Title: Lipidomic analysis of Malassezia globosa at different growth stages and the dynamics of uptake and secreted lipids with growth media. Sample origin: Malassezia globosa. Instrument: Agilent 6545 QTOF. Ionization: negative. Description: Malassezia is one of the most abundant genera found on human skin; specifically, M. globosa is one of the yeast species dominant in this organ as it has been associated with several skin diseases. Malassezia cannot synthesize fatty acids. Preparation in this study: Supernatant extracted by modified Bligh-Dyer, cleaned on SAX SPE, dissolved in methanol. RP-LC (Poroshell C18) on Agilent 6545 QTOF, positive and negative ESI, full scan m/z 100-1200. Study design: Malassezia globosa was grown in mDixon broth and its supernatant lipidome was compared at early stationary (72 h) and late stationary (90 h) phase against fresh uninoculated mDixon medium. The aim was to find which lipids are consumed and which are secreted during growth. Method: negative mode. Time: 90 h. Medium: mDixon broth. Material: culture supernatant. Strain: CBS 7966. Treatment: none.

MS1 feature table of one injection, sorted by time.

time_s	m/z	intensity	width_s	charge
346	109.041	1.4e3	5	-
349	233.009	1.1e3	7	-
350	105.017	1.3e3	6	-
350	177.017	1.1e3	2	-
350	223.798	1.0e3	7	-
352	156.014	1.3e3	3	-
352	925.579	1.2e3	3	1
353	837.523	1.4e3	5	-
353	705.445	1.3e3	5	-
353	881.550	1.2e3	5	-
354	793.498	1.3e3	5	1
355	167.836	1.8e3	2	-
355	113.003	1.2e3	15	-
355	403.283	1.1e3	5	-
355	384.294	1.3e3	3	-
355	454.280	9.6e2	3	-
355	366.284	1.0e3	4	-
356	749.470	1.4e3	7	-
356	428.301	1.4e3	3	1
356	341.309	1.2e3	3	-
356	425.264	1.2e3	4	-
357	408.275	1.2e3	6	-
358	233.009	1.4e3	4	-
358	402.295	1.1e3	6	-
359	107.025	1.3e3	6	-
362	114.937	1.1e3	2	-
364	161.004	1.0e3	19	-
365	797.528	1.2e3	4	-
365	753.502	1.9e3	4	1
366	709.477	2.5e3	4	1
366	249.021	1.7e3	5	-
366	504.205	2.0e3	3	1
369	265.148	9.5e2	4	-
370	160.010	9.5e2	15	-
370	177.018	1.0e3	2	-
371	247.025	1.3e3	5	-
372	119.025	1.1e3	9	-
373	235.024	9.7e2	5	-
373	246.028	1.3e3	2	-
373	106.041	1.1e3	3	-
373	969.007	9.5e2	12	-
374	167.836	1.2e3	1	-
374	219.028	1.5e3	5	-
374	254.221	1.1e3	3	-
376	233.009	1.7e3	10	-
376	413.272	1.0e3	3	-
377	175.004	1.9e3	19	-
378	169.834	1.7e3	3	-
378	186.007	1.4e3	7	-
379	249.021	1.8e3	15	-
379	161.004	9.8e2	8	-
379	982.990	2.5e3	12	1
379	191.016	1.4e3	5	-
380	220.028	1.0e3	7	-
380	303.234	9.8e2	3	-
380	129.021	1.4e3	11	-
381	822.590	1.1e3	4	1
381	248.024	1.6e3	11	-
381	190.019	1.4e3	2	-
381	380.318	1.6e3	3	-
381	112.006	9.9e2	2	-
382	232.013	1.3e3	4	-
382	262.037	1.1e3	2	-
382	174.007	1.7e3	14	-
383	105.017	1.5e3	3	-
383	246.027	1.5e3	6	-
383	187.004	1.4e3	3	-
384	428.319	1.2e3	3	1
384	115.921	1.4e3	9	-
385	429.268	2.2e3	3	1
385	284.269	1.1e3	3	-
386	132.923	1.6e3	1	-
386	293.179	1.8e3	5	-
386	265.149	1.4e3	4	-
386	313.218	9.5e2	4	-
386	409.279	1.6e3	3	1
386	337.206	1.3e3	4	-
386	116.025	1.2e3	9	-
386	354.302	1.1e3	3	-
386	247.028	9.6e2	5	-
387	239.060	1.6e3	4	-
387	421.228	1.2e3	3	-
387	253.218	1.6e3	6	-
387	109.041	1.4e3	7	-
387	423.296	1.0e3	5	-
387	489.279	9.5e2	4	-
388	223.029	1.4e3	4	-
388	417.324	1.0e3	5	-
388	241.218	9.4e2	2	-
390	232.013	1.4e3	4	-
390	246.028	1.1e3	4	-
390	177.015	1.0e3	2	-
390	174.025	1.6e3	5	-
391	354.303	2.2e3	3	1
391	105.017	1.6e3	3	-
391	247.026	1.5e3	4	-
392	246.026	1.2e3	4	-
392	220.028	1.0e3	6	-
392	187.003	1.3e3	9	-
393	112.007	1.2e3	2	-
393	231.012	1.0e3	7	-
394	982.990	2.1e3	8	-
394	132.013	1.6e3	8	-
395	174.828	1.3e3	11	-
395	191.016	1.1e3	8	-
396	955.971	1.9e3	5	-
396	474.276	1.6e3	3	-
396	485.329	1.1e3	3	-
396	542.283	9.5e2	3	-
397	515.268	2.4e3	3	1
397	501.271	2.2e3	3	-
397	469.284	1.6e3	3	-
397	514.276	1.5e3	3	-
397	666.539	1.1e3	2	-
397	499.274	1.1e3	3	-
397	368.319	2.8e3	3	1
397	443.282	2.4e3	3	-
397	415.270	2.1e3	3	1
397	442.268	2.0e3	3	-
397	515.285	1.7e3	3	-
397	543.281	1.6e3	2	-
397	500.274	1.5e3	3	-
397	514.286	1.2e3	3	-
397	403.269	9.6e2	3	-
397	444.282	1.8e3	3	-
397	442.284	1.7e3	3	-
397	371.262	1.6e3	2	-
397	139.007	1.3e3	4	-
398	475.273	1.3e3	3	-
398	109.041	1.7e3	4	-
399	132.923	1.4e3	3	-
399	467.246	1.9e3	3	-
399	417.323	1.6e3	3	-
399	423.296	1.3e3	3	-
399	421.229	1.0e3	4	-
400	438.254	2.0e3	3	-
400	293.179	1.9e3	5	-
400	239.060	1.4e3	4	-
400	105.017	1.4e3	8	-
400	409.281	1.4e3	3	1
400	133.011	2.2e3	4	-
400	439.251	2.2e3	4	-
400	303.234	1.4e3	2	-
400	482.262	1.3e3	4	-
400	440.251	1.2e3	2	-
400	235.024	1.1e3	14	-
400	466.250	1.1e3	5	-
400	1001.619	1.0e3	4	-
400	107.025	1.3e3	9	-
401	483.259	1.5e3	4	-
401	223.029	1.4e3	4	-
401	241.218	1.1e3	4	-
402	104.020	1.2e3	2	-
402	149.004	1.1e3	2	-
403	330.253	1.8e3	2	-
405	191.018	1.4e3	3	-
405	231.013	1.0e3	2	-
405	218.032	1.2e3	10	-
406	160.010	1.2e3	4	-
406	217.035	9.7e2	6	-
407	728.548	9.6e2	3	1
408	231.012	1.0e3	8	-
408	207.010	9.9e2	5	-
408	246.025	1.2e3	8	-
408	177.016	1.1e3	6	-
409	201.023	2.0e3	11	-
410	248.025	2.0e3	5	-
410	249.021	1.8e3	2	-
410	263.036	1.2e3	6	-
412	394.334	2.0e3	3	1
412	234.026	1.2e3	11	-
413	247.060	1.0e3	2	-
413	157.015	2.7e3	29	-
415	515.323	1.9e3	17	-
415	104.997	1.2e3	4	-
416	267.234	1.9e3	3	-
416	176.019	9.4e2	6	-
417	247.025	1.4e3	16	-
418	182.989	2.2e3	11	-
418	134.895	1.0e3	5	-
419	262.039	1.0e3	8	-
419	132.013	2.0e3	7	-
421	248.026	1.5e3	3	-
422	206.015	9.9e2	16	-
422	147.009	1.8e3	10	-
422	514.326	1.3e3	3	-
422	112.007	9.7e2	16	-
423	104.997	1.3e3	2	-
423	129.021	1.6e3	8	-
424	488.313	1.4e3	25	-
424	517.269	1.1e3	1	-
424	156.015	1.1e3	9	-
424	119.025	9.8e2	12	-
424	161.004	9.5e2	11	-
425	173.011	1.0e3	2	-
426	130.000	2.8e3	15	-
426	186.007	1.9e3	6	-
426	136.862	1.6e3	6	-
426	233.009	1.9e3	36	-
426	191.016	1.3e3	7	-
